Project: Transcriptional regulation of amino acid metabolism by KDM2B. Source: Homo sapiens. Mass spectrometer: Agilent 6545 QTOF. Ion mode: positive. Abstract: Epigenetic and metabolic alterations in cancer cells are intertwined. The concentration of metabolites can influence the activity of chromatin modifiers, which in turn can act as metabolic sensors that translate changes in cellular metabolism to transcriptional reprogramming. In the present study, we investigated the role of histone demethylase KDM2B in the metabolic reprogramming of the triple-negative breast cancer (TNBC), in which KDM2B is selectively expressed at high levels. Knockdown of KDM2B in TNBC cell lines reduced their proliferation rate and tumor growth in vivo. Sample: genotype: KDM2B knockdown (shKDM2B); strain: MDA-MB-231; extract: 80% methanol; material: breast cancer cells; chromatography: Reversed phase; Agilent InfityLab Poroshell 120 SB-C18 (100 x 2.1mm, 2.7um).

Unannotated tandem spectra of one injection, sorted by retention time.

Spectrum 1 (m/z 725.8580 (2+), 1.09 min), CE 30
452.8192: 100%; 486.8114: 99%; 226.9523: 85%; 158.9633: 58%; 526.8457: 50%; 612.7353: 41%; 418.8198: 39%; 338.8632: 34%; 594.8380: 30%; 322.8857: 29%; 384.8620: 29%; 634.7180: 28%; 441.8210: 26%; 458.8578: 25%

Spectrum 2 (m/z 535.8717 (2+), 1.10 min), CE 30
90.9776: 100%; 421.8024: 53%; 350.8320: 49%; 331.8451: 46%; 80.9489: 43%; 158.9651: 38%; 226.9524: 25%; 432.8009: 24%; 216.9237: 18%; 336.8610: 15%; 339.8425: 14%; 254.8990: 14%; 322.8848: 14%; 353.8438: 12%

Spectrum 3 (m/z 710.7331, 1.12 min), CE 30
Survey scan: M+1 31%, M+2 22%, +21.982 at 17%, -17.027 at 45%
80.9488: 100%; 470.7968: 38%; 550.7393: 37%; 96.9221: 36%; 82.9455: 33%; 312.8566: 23%; 510.7905: 22%; 528.7587: 19%; 302.8282: 18%; 466.7521: 15%; 468.7473: 15%; 304.8264: 15%; 554.7325: 14%; 98.9199: 14%

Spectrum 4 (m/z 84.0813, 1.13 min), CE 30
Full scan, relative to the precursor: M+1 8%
84.0812: 100%; 55.0552: 6%; 56.0502: 3%; 82.0656: 2%

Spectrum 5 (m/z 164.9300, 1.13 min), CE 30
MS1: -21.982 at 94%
164.9299: 100%; 62.9827: 8%

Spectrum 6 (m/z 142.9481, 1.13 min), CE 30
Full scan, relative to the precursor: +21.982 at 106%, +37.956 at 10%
142.9486: 100%; 124.9375: 93%; 85.2314: 51%; 128.5449: 48%

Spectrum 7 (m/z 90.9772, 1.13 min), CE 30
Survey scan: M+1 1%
71.1181: 100%; 53.4825: 33%

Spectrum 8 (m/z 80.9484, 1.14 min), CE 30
80.9489: 100%; 56.5635: 1%

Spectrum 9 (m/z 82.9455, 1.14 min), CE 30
82.9455: 100%; 71.2291: 3%; 70.3586: 1%; 62.7666: 1%; 53.6580: 1%; 67.5158: 1%; 71.3307: 1%; 52.2586: 1%

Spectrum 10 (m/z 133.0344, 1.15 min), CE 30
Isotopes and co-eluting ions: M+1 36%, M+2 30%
71.3553: 100%; 85.2650: 74%; 84.3752: 73%

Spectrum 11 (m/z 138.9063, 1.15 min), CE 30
80.9489: 100%; 70.7537: 6%; 136.4364: 3%; 70.0990: 3%

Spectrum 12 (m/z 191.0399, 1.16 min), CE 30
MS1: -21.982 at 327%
191.0406: 100%; 173.0292: 13%; 72.0818: 6%; 62.9828: 3%; 174.0134: 1%; 134.0189: 1%; 174.9973: 1%

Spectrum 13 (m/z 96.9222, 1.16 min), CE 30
96.9221: 100%; 58.8548: 4%; 65.8762: 4%; 70.1463: 3%

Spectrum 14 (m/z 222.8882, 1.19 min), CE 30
164.9299: 100%; 96.9222: 19%; 164.0293: 3%

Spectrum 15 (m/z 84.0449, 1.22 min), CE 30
84.0454: 100%; 56.0506: 32%; 57.0345: 1%

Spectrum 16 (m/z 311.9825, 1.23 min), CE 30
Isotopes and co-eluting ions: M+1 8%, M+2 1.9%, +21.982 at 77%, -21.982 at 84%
164.9298: 100%; 214.0051: 18%; 191.0404: 18%; 192.0235: 7%; 80.9483: 6%

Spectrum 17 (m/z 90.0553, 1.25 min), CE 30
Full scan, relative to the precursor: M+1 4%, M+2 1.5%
72.0817: 100%; 90.0555: 50%; 71.0158: 9%; 61.0292: 4%; 70.0662: 3%

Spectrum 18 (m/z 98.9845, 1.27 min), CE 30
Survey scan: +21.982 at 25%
98.9845: 100%; 80.9744: 4%

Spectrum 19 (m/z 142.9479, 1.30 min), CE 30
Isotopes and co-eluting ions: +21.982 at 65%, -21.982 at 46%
124.9370: 100%; 76.4574: 23%; 59.7996: 23%; 94.7416: 22%; 102.3236: 20%; 123.3020: 20%; 83.7611: 19%; 96.5001: 18%; 60.0787: 17%

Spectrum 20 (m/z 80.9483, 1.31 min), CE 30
80.9489: 100%; 53.0394: 2%; 79.0549: 2%; 65.9940: 2%

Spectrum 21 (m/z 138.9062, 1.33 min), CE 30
80.9490: 100%; 71.2451: 47%; 122.0597: 33%; 85.1688: 24%; 66.1974: 21%

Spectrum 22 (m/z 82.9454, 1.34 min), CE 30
82.9455: 100%; 56.0506: 11%; 55.0551: 7%

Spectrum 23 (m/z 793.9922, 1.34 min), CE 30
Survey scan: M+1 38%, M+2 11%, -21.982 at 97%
492.9399: 100%; 696.0206: 44%; 470.9602: 40%; 266.8773: 36%; 631.0342: 31%; 674.0369: 30%; 358.9288: 29%; 562.0049: 29%; 368.0117: 27%; 380.9082: 18%; 449.9306: 17%; 338.8993: 17%; 469.9530: 16%; 541.9805: 14%

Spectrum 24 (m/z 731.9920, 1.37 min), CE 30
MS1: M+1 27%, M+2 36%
492.9366: 100%; 266.8765: 47%; 631.0282: 39%; 696.0178: 35%; 368.0091: 35%; 470.9571: 23%; 380.9137: 21%; 449.9356: 21%; 338.8975: 20%; 469.9594: 19%; 358.9274: 18%; 562.0109: 15%; 541.9810: 15%; 164.9310: 15%

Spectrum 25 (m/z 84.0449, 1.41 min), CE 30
84.0454: 100%; 56.0506: 22%; 69.9234: 1%; 55.0551: 1%; 57.0345: 1%

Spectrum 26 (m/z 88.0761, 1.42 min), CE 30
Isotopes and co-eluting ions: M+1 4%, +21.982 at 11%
88.0762: 100%; 70.0662: 26%; 72.9987: 2%; 56.0502: 1%; 69.0706: 1%; 71.0612: 1%; 60.0817: 1%; 58.0659: 1%

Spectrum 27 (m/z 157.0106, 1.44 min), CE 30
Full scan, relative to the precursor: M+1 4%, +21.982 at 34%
157.0103: 100%; 110.0719: 12%; 69.0701: 4%; 143.8803: 3%; 62.9756: 3%; 140.0701: 3%

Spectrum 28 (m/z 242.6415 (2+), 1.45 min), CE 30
242.6419: 100%; 88.0402: 94%; 185.1283: 73%; 134.0454: 53%; 153.6125: 52%; 369.2531: 46%; 351.2384: 41%; 240.1695: 37%; 306.2153: 34%; 197.6432: 27%; 334.2143: 26%; 84.0812: 24%; 234.1280: 21%; 116.0342: 18%

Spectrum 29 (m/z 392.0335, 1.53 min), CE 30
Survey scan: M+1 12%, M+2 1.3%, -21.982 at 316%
124.9374: 100%; 374.0227: 27%; 392.0327: 21%; 290.0849: 19%; 142.9484: 6%; 256.9806: 6%

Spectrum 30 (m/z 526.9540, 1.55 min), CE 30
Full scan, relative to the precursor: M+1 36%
136.0623: 100%; 384.9307: 11%; 414.0159: 8%; 302.8788: 8%; 367.9240: 8%; 392.0329: 7%; 124.9375: 5%; 395.9194: 4%; 364.9634: 4%; 412.9234: 4%; 345.8930: 4%

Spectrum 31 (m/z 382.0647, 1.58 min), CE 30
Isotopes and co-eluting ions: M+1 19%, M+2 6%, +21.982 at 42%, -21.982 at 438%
352.0573: 100%; 223.0126: 65%; 335.0265: 31%; 301.0407: 17%; 300.0583: 13%; 334.0463: 11%; 224.9910: 7%; 353.0555: 7%; 205.9858: 7%; 243.0372: 6%; 189.0256: 6%; 309.0161: 6%; 174.0136: 6%; 277.0231: 6%

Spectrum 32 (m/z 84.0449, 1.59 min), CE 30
84.0454: 100%; 56.0506: 19%; 55.0551: 1%

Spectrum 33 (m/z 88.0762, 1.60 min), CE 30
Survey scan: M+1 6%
88.0762: 100%; 70.0662: 27%; 72.9988: 2%

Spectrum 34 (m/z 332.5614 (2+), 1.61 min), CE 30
123.0556: 100%; 136.0623: 78%; 97.0290: 13%; 348.0701: 11%; 428.0344: 7%; 124.0588: 5%; 232.0838: 4%

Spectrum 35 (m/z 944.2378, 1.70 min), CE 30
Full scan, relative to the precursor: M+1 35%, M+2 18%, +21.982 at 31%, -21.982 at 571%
330.0750: 100%; 331.0777: 6%; 352.0573: 5%; 201.0300: 4%

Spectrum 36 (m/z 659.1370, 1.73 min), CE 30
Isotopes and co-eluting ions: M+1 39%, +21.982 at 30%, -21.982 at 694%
352.0571: 100%; 223.0128: 26%; 335.0266: 12%; 136.0622: 10%; 353.0563: 7%; 330.0752: 6%; 334.0460: 6%; 301.0432: 5%

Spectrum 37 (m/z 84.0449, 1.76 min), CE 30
84.0454: 100%; 56.0506: 21%; 55.0551: 1%; 57.0345: 1%

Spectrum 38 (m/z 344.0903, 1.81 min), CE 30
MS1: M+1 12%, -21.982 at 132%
344.0940: 100%; 326.0791: 21%; 269.0575: 9%; 327.0810: 2%; 197.0386: 2%; 298.0868: 1%; 71.9177: 1%; 225.0706: 1%; 70.0656: 1%; 270.0651: 1%

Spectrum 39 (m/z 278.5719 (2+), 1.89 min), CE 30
84.0453: 100%; 130.0508: 87%; 149.0231: 35%; 177.0327: 27%; 298.0520: 23%; 231.0451: 20%; 223.0760: 20%; 251.0718: 18%; 76.0400: 13%; 257.0749: 12%; 235.0222: 10%; 181.0981: 8%; 57.0709: 8%; 71.6248: 7%

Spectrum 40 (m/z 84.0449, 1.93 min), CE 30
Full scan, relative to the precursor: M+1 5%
84.0454: 100%; 56.0506: 28%

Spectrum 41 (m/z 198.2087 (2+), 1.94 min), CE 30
140.1439: 100%; 58.0659: 89%; 256.2750: 79%; 74.0970: 33%; 198.2085: 22%; 69.9129: 12%; 257.2779: 11%; 282.2883: 11%; 100.0759: 11%; 143.1547: 8%; 141.1470: 7%; 145.0496: 6%; 69.0706: 4%; 83.0861: 4%

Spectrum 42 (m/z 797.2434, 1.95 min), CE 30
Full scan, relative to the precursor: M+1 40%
152.0319: 100%; 281.0746: 12%; 136.0624: 3%

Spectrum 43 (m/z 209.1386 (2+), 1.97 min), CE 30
86.0970: 100%; 304.1877: 95%; 60.0453: 22%; 305.1915: 11%; 80.9489: 11%; 189.1613: 10%; 69.0706: 9%; 129.0189: 8%; 175.0237: 7%; 149.9610: 7%; 87.1005: 6%; 84.0812: 6%; 190.9880: 5%; 130.0860: 4%

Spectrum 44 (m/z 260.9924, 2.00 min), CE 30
130.0508: 100%; 131.0540: 88%; 156.9823: 48%; 84.0454: 32%; 85.0482: 15%; 200.9704: 14%; 132.0541: 14%; 155.9741: 9%; 218.9834: 6%; 188.9715: 5%; 173.9854: 5%; 89.9407: 5%; 201.9805: 4%; 170.9625: 3%

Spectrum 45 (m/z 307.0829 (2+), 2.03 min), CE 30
130.0507: 100%; 84.0453: 99%; 231.0443: 41%; 177.0325: 32%; 76.0400: 26%; 179.0491: 24%; 235.0220: 20%; 355.0716: 16%; 243.0439: 15%; 257.0786: 12%; 211.0199: 8%; 209.0052: 8%; 162.0216: 8%; 140.0164: 8%

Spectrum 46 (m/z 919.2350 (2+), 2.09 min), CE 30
355.0764: 100%; 484.1191: 47%; 231.0442: 41%; 613.1638: 25%; 409.0818: 22%; 177.0328: 16%; 538.1347: 15%; 356.0746: 12%; 595.1544: 12%; 235.0225: 10%; 211.0206: 9%; 209.0056: 8%; 288.0660: 7%; 485.1211: 6%

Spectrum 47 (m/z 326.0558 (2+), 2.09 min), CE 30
98.9844: 100%; 257.0785: 51%; 344.0209: 48%; 130.0507: 47%; 84.0453: 47%; 378.0123: 38%; 239.0258: 35%; 181.0611: 25%; 261.5374: 25%; 294.5405: 24%; 174.9923: 24%; 312.0499: 24%; 76.0398: 22%; 233.0257: 14%

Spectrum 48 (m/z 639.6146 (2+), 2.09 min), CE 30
355.0712: 100%; 231.0440: 69%; 177.0327: 25%; 317.0143: 22%; 484.1128: 22%; 409.0832: 20%; 289.0205: 20%; 361.0009: 19%; 235.0217: 17%; 288.0667: 14%; 199.0715: 14%; 209.0054: 14%; 211.0202: 14%; 538.1245: 13%

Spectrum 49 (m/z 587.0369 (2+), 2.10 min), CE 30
136.0621: 100%; 410.0248: 17%; 428.0411: 10%; 348.0692: 8%; 561.9258: 7%; 97.0291: 5%; 355.0712: 5%; 289.0151: 5%; 508.0049: 4%; 317.0132: 4%; 361.0016: 4%; 674.2994: 3%; 232.0805: 3%; 560.9165: 3%

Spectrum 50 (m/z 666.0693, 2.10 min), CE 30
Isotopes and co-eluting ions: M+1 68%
289.0195: 100%; 231.0445: 78%; 288.0666: 75%; 362.0132: 70%; 273.9707: 53%; 359.9958: 44%; 229.9810: 36%; 271.9893: 36%; 69.9246: 36%; 284.0337: 33%; 318.9495: 32%; 393.9851: 28%; 283.0245: 26%; 299.0016: 24%

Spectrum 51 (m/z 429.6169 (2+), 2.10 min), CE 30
130.0507: 100%; 84.0453: 44%; 355.0778: 28%; 231.0441: 26%; 308.0889: 22%; 113.0348: 21%; 177.0325: 20%; 76.0400: 16%; 136.0621: 12%; 235.0217: 12%; 243.0440: 10%; 179.0492: 9%; 212.0532: 9%; 71.0862: 8%

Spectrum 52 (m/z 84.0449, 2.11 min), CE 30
84.0454: 100%; 56.0506: 20%; 70.0979: 1%; 55.0551: 1%

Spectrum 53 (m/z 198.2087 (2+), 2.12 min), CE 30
140.1439: 100%; 58.0659: 95%; 256.2749: 75%; 74.0971: 33%; 198.2085: 23%; 257.2786: 12%; 282.2903: 12%; 141.1470: 11%; 100.0756: 11%; 70.3502: 10%; 143.1547: 8%; 69.0706: 5%; 181.0265: 4%; 84.0812: 4%

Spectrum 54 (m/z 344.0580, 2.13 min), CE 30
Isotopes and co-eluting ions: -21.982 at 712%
170.0417: 100%; 215.0153: 81%; 344.0578: 66%; 152.0320: 56%; 238.9730: 13%; 225.9668: 6%; 124.0377: 6%; 197.0045: 5%; 284.0381: 5%; 280.1200: 4%; 113.0351: 3%

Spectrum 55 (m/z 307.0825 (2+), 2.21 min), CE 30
130.0506: 100%; 84.0453: 93%; 231.0440: 36%; 179.0489: 32%; 177.0324: 30%; 76.0400: 26%; 162.0215: 18%; 355.0772: 17%; 235.0215: 17%; 243.0439: 13%; 233.0588: 11%; 257.0786: 11%; 211.0198: 9%; 209.0052: 9%

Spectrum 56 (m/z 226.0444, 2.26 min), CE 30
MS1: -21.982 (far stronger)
226.0442: 100%; 84.0812: 8%; 180.0831: 7%; 165.0545: 4%; 182.0799: 3%; 136.0759: 3%; 209.0599: 3%; 90.9777: 3%; 85.0295: 3%; 69.0706: 2%; 191.0506: 2%; 163.0555: 2%; 218.1535: 2%

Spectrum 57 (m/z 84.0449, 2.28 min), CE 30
84.0454: 100%; 56.0506: 20%; 55.0551: 1%

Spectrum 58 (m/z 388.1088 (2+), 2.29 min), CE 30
130.0507: 100%; 84.0454: 53%; 177.0326: 33%; 76.0400: 27%; 136.0622: 27%; 231.0441: 27%; 243.0436: 22%; 74.0070: 21%; 355.0715: 21%; 127.0391: 21%; 386.1017: 20%; 208.0598: 17%; 238.0729: 12%; 434.1276: 12%

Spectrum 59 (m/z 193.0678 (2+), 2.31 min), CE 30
136.0623: 100%; 170.0651: 83%; 56.0506: 45%; 88.0221: 19%; 284.0797: 18%; 170.5669: 14%; 176.0383: 6%; 146.0273: 5%; 137.0670: 4%; 236.0785: 4%; 89.9405: 4%; 61.0116: 3%

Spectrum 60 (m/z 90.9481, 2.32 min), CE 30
72.0817: 100%; 72.9378: 15%; 60.0451: 4%; 70.0662: 4%; 73.0852: 4%; 56.0506: 3%; 83.9534: 3%

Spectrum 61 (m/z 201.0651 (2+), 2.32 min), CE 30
136.0623: 100%; 56.0503: 31%; 74.0246: 30%; 192.5524: 12%; 300.0780: 8%; 102.0552: 8%; 114.0552: 5%; 137.0672: 4%; 164.0571: 3%; 310.0942: 3%

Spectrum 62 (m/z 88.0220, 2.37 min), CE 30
70.0661: 100%; 72.9988: 7%; 69.0707: 4%; 56.0506: 3%

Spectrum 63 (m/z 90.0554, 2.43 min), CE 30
72.0817: 100%; 71.0692: 10%; 70.0662: 9%; 72.9378: 8%; 60.0451: 5%

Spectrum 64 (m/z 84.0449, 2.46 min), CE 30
84.0454: 100%; 56.0506: 17%; 55.0551: 1%

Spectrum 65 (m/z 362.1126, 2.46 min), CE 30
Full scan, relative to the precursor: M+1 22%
232.0269: 100%; 226.1118: 61%; 86.0968: 45%; 317.1156: 30%; 258.1023: 21%; 132.1017: 19%; 156.0648: 18%; 215.0844: 15%; 158.0267: 15%; 289.1223: 12%; 250.0374: 12%; 201.0684: 11%; 188.0387: 9%; 244.0642: 8%

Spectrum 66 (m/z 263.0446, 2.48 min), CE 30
86.0969: 100%; 132.1017: 90%; 173.9482: 6%; 158.0267: 4%

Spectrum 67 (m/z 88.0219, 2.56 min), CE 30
70.0662: 100%; 72.9986: 8%; 69.0707: 4%

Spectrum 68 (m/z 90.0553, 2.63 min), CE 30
72.0817: 100%; 71.0692: 10%; 72.9378: 9%; 70.0662: 6%; 57.0345: 4%; 58.0294: 4%; 60.0451: 3%

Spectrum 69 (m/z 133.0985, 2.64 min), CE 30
86.0970: 100%; 87.1005: 23%; 71.7808: 8%; 61.2019: 7%; 120.5731: 7%; 80.0224: 6%; 51.2620: 6%; 105.7294: 6%

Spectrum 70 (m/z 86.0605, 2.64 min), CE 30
69.0705: 100%; 53.0031: 50%; 64.9157: 21%; 58.0273: 20%

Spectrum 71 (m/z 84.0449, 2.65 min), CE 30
84.0454: 100%; 56.0506: 18%; 55.0551: 1%; 53.0031: 1%

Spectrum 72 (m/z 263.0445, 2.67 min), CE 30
86.0970: 100%; 132.1018: 94%; 158.0268: 7%; 176.0357: 4%

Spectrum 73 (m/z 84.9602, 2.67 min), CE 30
56.0506: 100%; 57.0346: 7%; 71.9531: 6%

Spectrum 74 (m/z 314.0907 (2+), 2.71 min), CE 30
136.0623: 100%; 97.0291: 37%; 156.0650: 14%; 130.0511: 14%; 84.0454: 11%; 314.0944: 8%; 296.0810: 7%; 91.0551: 5%; 298.0526: 5%; 76.0400: 3%

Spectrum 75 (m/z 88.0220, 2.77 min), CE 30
70.0662: 100%; 72.9986: 7%; 69.0706: 3%

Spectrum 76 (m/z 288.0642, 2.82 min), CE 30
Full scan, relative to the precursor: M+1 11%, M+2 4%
242.0587: 100%; 119.0864: 17%; 185.0377: 14%; 225.0327: 5%; 196.0531: 5%; 135.0804: 5%; 243.0628: 4%; 288.0655: 4%; 107.0501: 3%

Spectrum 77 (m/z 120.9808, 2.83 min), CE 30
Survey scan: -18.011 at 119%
84.9602: 100%; 74.0606: 60%; 56.0506: 29%; 111.0243: 20%

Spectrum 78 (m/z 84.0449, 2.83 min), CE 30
84.0454: 100%; 56.0506: 17%; 55.0551: 1%

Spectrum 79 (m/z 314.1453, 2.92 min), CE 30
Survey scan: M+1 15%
137.0461: 100%; 138.0504: 3%

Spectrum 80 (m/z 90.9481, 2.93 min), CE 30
72.0817: 100%; 72.9378: 10%; 60.0456: 6%; 70.0662: 5%; 73.0852: 4%

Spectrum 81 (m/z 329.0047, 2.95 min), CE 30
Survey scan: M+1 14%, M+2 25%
98.9843: 100%; 137.0457: 15%; 152.0566: 10%; 174.9925: 8%; 176.9902: 5%

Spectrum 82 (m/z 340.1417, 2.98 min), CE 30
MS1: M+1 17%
137.0459: 100%

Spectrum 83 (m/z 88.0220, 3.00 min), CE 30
70.0662: 100%; 72.9987: 9%; 69.0707: 4%

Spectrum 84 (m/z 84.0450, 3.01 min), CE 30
84.0454: 100%; 56.0506: 20%; 55.0551: 1%

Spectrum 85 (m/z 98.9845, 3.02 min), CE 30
98.9845: 100%; 71.0499: 3%; 83.0136: 2%; 70.0662: 2%; 81.0707: 2%; 82.0296: 1%; 55.0551: 1%; 72.0451: 1%; 57.9356: 1%

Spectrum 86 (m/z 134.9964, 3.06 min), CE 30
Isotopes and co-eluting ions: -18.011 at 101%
107.0501: 100%; 84.9604: 86%; 91.0551: 82%; 95.0502: 57%; 55.9357: 27%; 121.9459: 25%

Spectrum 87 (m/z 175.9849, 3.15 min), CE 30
88.0221: 100%; 130.0325: 92%; 114.9570: 11%; 117.9800: 9%; 115.9643: 5%; 131.0358: 5%; 132.9669: 4%; 116.9728: 4%

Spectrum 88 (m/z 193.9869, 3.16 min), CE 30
122.0277: 100%; 148.0427: 65%; 76.0225: 62%; 89.9407: 41%; 107.9509: 31%; 135.0444: 29%; 130.0324: 14%; 58.0660: 14%; 105.0012: 12%; 125.9611: 12%; 176.0384: 10%; 105.9351: 7%; 135.9450: 6%; 90.9481: 6%

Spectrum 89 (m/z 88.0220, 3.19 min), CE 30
70.0662: 100%; 72.9987: 8%; 69.0707: 4%

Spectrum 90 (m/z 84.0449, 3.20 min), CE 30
84.0454: 100%; 56.0506: 19%; 55.0551: 1%

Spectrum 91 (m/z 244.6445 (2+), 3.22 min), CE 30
86.0970: 100%; 375.1986: 58%; 253.1676: 13%; 69.0706: 12%; 71.7393: 12%; 113.0351: 11%; 246.1570: 11%; 74.0970: 10%; 87.1005: 10%; 102.0552: 9%; 304.1625: 9%; 70.0662: 9%; 270.1914: 8%; 157.1093: 8%
